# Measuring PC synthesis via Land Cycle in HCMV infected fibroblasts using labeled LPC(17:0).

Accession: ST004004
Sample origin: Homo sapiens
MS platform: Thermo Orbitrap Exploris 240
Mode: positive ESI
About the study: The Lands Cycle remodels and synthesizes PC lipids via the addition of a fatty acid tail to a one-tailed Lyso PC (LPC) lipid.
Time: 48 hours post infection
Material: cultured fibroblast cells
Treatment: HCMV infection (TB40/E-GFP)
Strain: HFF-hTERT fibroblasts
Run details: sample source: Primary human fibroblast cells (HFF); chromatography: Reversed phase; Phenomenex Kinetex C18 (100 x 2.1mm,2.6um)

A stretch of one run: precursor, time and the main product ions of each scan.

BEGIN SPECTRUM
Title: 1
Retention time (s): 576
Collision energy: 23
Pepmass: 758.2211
mz	Rel. Int.
149.0452	6.2
153.8125	4.1
167.0552	7.3
173.1039	3.3
184.0733	100.0
202.0894	5.7
221.0849	13.9
225.0432	9.2
228.9707	5.6
239.0947	16.2
281.0510	47.6
295.1027	10.5
299.0616	81.6
299.0817	6.1
337.1873	4.2
341.0184	10.8
355.0702	39.7
359.0297	22.3
369.1212	4.7
415.0368	35.7
429.0891	52.1
503.1068	57.1
504.1059	3.9
555.8571	3.8
619.1401	3.4
634.3531	3.4
758.2157	4.2
END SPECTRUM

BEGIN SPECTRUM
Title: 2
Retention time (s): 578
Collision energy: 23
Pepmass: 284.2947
mz	Rel. Int.
284.2945	100.0
END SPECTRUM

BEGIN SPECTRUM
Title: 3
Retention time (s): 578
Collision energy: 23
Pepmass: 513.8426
mz	Rel. Int.
59.9395	98.9
213.0417	100.0
239.0842	98.5
444.7566	98.4
END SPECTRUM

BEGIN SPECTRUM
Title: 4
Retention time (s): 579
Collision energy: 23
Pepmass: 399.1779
mz	Rel. Int.
57.0699	0.6
81.0699	0.5
116.1069	1.3
127.1115	0.8
134.1176	1.7
155.1431	0.6
380.3525	0.6
399.1775	100.0
END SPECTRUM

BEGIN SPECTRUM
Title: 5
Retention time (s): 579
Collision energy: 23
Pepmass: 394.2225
mz	Rel. Int.
106.0153	70.9
202.0894	99.3
226.2310	57.7
228.9601	64.3
228.9720	100.0
END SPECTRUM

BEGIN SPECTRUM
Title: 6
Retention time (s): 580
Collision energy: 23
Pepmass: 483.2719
mz	Rel. Int.
72.9360	34.7
89.0600	34.3
133.0859	60.6
175.8605	34.1
279.6914	34.5
343.7587	35.9
354.2990	33.7
378.3833	35.9
399.1790	100.0
467.3570	43.3
470.8937	32.9
476.8777	38.7
END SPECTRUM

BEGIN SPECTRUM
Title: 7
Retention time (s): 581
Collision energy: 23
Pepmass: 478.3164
mz	Rel. Int.
176.1006	74.5
228.9630	100.0
290.8385	64.6
366.2880	71.4
END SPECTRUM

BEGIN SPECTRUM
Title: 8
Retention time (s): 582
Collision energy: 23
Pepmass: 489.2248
mz	Rel. Int.
195.1536	0.9
202.0894	1.7
228.9573	0.9
228.9700	1.4
243.0906	1.0
377.1886	2.0
416.8133	0.9
433.2506	1.9
489.2251	100.0
END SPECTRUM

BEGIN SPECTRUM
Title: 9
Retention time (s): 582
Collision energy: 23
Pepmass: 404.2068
mz	Rel. Int.
62.0472	53.4
142.0593	53.1
202.0893	100.0
235.1019	52.8
END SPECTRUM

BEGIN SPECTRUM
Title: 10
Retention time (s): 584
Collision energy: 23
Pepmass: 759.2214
mz	Rel. Int.
80.9477	3.7
140.0726	2.6
149.0454	4.4
155.1892	2.7
167.0557	3.4
184.0733	100.0
185.0772	3.9
202.0894	4.5
216.2353	2.9
221.0852	6.9
228.9659	6.1
239.0952	5.7
281.0513	13.2
282.0515	5.8
291.0957	2.9
295.1029	4.3
299.0614	29.3
300.0620	13.0
304.0080	2.8
341.0183	4.0
355.0694	8.4
356.0702	8.2
359.0295	6.2
359.1606	3.1
360.0298	5.3
415.0379	8.4
416.0373	12.8
429.0884	5.7
430.0885	15.5
503.1075	4.4
504.1091	17.1
730.3757	2.8
END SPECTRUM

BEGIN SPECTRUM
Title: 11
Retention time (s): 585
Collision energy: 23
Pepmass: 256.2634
mz	Rel. Int.
256.2633	100.0
END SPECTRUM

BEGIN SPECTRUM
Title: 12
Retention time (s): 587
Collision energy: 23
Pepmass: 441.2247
mz	Rel. Int.
202.0776	3.5
228.9667	0.8
283.9714	0.6
441.2244	100.0
END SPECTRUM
